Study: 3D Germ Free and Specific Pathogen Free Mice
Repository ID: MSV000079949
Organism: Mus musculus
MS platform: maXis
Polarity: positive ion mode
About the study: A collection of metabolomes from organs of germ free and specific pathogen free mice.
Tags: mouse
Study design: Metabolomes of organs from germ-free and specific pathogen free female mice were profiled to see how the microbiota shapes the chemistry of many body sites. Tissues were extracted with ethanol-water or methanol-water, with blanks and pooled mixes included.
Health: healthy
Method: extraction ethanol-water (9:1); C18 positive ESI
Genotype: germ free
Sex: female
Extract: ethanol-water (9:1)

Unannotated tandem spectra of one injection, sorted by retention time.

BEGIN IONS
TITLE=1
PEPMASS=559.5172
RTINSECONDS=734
159.968 24
226.950 32
357.148 23
371.162 24
513.377 28
515.317 31
556.550 33
557.339 28
557.434 41
559.520 100
END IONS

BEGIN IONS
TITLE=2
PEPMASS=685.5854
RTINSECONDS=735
107.991 10
179.022 12
189.101 12
235.219 11
243.989 11
313.043 11
438.296 12
646.581 11
683.665 12
685.579 100
END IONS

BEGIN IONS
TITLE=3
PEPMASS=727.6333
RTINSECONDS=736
145.121 18
256.884 18
343.093 17
548.669 19
657.646 30
658.653 21
659.660 21
685.583 100
686.097 17
686.596 26
END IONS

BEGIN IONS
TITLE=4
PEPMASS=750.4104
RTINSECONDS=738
255.153 13
319.203 14
495.945 15
574.444 16
709.381 100
710.386 30
711.380 61
712.391 23
747.500 22
747.556 15
END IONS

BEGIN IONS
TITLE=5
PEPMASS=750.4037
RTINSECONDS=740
80.951 11
117.095 13
226.958 14
469.359 12
709.377 100
710.384 63
711.384 48
712.387 11
747.490 20
747.535 15
END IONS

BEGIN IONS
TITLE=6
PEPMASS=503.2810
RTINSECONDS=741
85.031 26
135.001 28
216.920 27
301.186 22
371.176 20
389.206 22
428.928 19
457.266 49
501.386 38
503.282 100
END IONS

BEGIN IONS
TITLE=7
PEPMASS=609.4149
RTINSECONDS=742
90.977 13
148.980 15
200.950 12
216.925 23
226.955 21
287.174 13
310.309 13
371.161 22
551.980 12
609.410 100
END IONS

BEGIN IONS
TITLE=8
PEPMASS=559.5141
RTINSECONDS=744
98.920 24
179.129 23
237.116 21
358.167 21
402.159 21
421.211 28
515.319 36
516.336 20
557.380 31
559.516 100
END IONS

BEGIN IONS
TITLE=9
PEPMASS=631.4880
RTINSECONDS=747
90.978 30
158.968 21
207.930 23
226.946 29
584.560 21
586.436 23
629.085 34
629.437 23
629.551 22
631.494 100
END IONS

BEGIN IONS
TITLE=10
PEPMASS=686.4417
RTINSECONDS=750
133.099 35
157.122 33
239.055 52
243.938 40
276.883 36
315.131 35
682.459 35
683.434 37
683.516 86
686.444 100
END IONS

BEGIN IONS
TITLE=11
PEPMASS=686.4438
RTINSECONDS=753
96.920 33
221.044 33
235.933 34
239.052 100
295.114 59
425.186 33
577.375 47
578.373 38
683.444 36
686.439 46
END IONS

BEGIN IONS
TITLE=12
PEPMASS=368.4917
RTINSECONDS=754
95.106 19
133.113 23
144.031 21
176.099 23
197.160 18
252.067 20
307.261 23
324.383 100
325.387 64
366.349 28
END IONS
